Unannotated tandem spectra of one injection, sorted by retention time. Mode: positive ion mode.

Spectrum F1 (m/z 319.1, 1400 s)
'319.1' '100'

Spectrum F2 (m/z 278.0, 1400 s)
'273.0' '28'
'276.1' '100'
'277.9' '58'

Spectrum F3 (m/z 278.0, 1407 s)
'273.0' '100'
'276.1' '71'
'278.0' '74'

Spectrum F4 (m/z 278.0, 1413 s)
'276.1' '100'
'277.8' '10'
'278.2' '19'

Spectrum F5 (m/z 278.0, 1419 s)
'276.1' '100'
'277.9' '35'
'278.2' '21'

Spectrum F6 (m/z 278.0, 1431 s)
'276.0' '100'
'276.3' '33'
'278.0' '67'
'278.2' '14'
'278.4' '4'

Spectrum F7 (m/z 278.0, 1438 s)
'276.2' '100'
'276.4' '18'
'278.1' '84'
'278.4' '13'

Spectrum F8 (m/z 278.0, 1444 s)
'276.2' '82'
'278.1' '100'

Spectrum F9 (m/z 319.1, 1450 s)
'319.1' '100'

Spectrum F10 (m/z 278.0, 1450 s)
'276.6' '3'
'277.2' '100'
'278.0' '37'

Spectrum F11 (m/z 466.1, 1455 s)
'464.3' '46'
'466.0' '100'

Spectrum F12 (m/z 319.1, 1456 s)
'319.0' '100'
'319.2' '91'

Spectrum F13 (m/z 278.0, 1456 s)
'276.0' '3'
'278.0' '100'

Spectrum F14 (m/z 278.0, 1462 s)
'276.0' '4'
'278.0' '100'

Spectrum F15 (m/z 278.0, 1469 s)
'276.2' '31'
'278.0' '79'
'278.2' '100'

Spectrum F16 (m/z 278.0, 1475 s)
'168.9' '6'
'276.2' '14'
'278.2' '100'

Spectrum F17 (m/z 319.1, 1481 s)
'317.1' '29'
'319.1' '100'
'319.3' '19'

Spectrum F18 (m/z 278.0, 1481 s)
'168.9' '10'
'276.1' '71'
'278.1' '100'

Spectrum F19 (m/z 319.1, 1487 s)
'317.1' '25'
'319.1' '100'

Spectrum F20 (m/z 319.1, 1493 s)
'317.0' '20'
'319.0' '100'
'319.2' '32'

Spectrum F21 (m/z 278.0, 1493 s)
'275.2' '18'
'275.4' '12'
'275.9' '100'
'278.0' '85'
'278.2' '4'

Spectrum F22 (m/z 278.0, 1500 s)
'275.2' '11'
'275.4' '8'
'275.9' '65'
'277.9' '100'
'278.2' '6'

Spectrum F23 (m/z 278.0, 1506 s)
'276.0' '2'
'276.4' '18'
'277.9' '100'

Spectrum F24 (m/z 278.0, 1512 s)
'276.1' '32'
'276.4' '23'
'278.0' '100'

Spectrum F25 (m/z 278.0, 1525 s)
'276.0' '51'
'276.3' '46'
'278.0' '100'
'278.4' '23'

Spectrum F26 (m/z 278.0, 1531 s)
'277.1' '100'
'277.3' '23'
'278.0' '20'
'278.3' '40'

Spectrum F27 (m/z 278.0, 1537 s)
'276.9' '10'
'277.2' '100'
'277.4' '3'
'277.9' '7'
'278.2' '30'

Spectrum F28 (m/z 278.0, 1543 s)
'276.2' '42'
'277.9' '84'
'278.2' '100'

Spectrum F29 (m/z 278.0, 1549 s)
'276.1' '88'
'276.2' '21'
'277.9' '99'
'278.1' '100'

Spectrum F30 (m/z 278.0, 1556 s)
'276.1' '90'
'276.5' '14'
'278.0' '100'
'278.2' '75'

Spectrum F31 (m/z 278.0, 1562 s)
'276.1' '100'
'276.3' '24'
'278.0' '93'

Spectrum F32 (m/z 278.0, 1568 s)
'276.1' '100'
'276.3' '27'
'278.0' '53'

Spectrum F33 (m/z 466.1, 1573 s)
'464.0' '100'
'466.1' '9'

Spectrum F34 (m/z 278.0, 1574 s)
'276.1' '100'
'278.1' '40'

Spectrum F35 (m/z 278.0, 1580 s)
'276.1' '100'
'278.0' '77'

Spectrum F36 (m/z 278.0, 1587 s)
'276.1' '64'
'278.0' '100'
'278.2' '28'

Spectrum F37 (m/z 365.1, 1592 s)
'362.9' '100'
'363.2' '33'
'365.2' '9'

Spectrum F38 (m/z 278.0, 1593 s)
'276.1' '70'
'277.9' '100'
'278.2' '86'

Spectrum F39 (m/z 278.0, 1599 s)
'273.9' '16'
'276.0' '27'
'278.1' '100'

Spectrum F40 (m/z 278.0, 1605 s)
'273.9' '15'
'276.1' '7'
'278.0' '100'
'278.2' '14'

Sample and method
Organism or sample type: Heteropterys umbellata
Acquired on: Amazon SL (Bruker Daltonics amaZon series)
Material: stem bark
Method: LC-MS/MS MRM positive mode, ion trap
Extract: 80% ethanol
Title: Quantification and validation (MRM) of analysis - compounds isolated from Heteropterys umbellata (Malpighiaceae)
Keywords: Malpighiaceae, Plants, Heteropterys umbellata, Quantification, MRM
Repository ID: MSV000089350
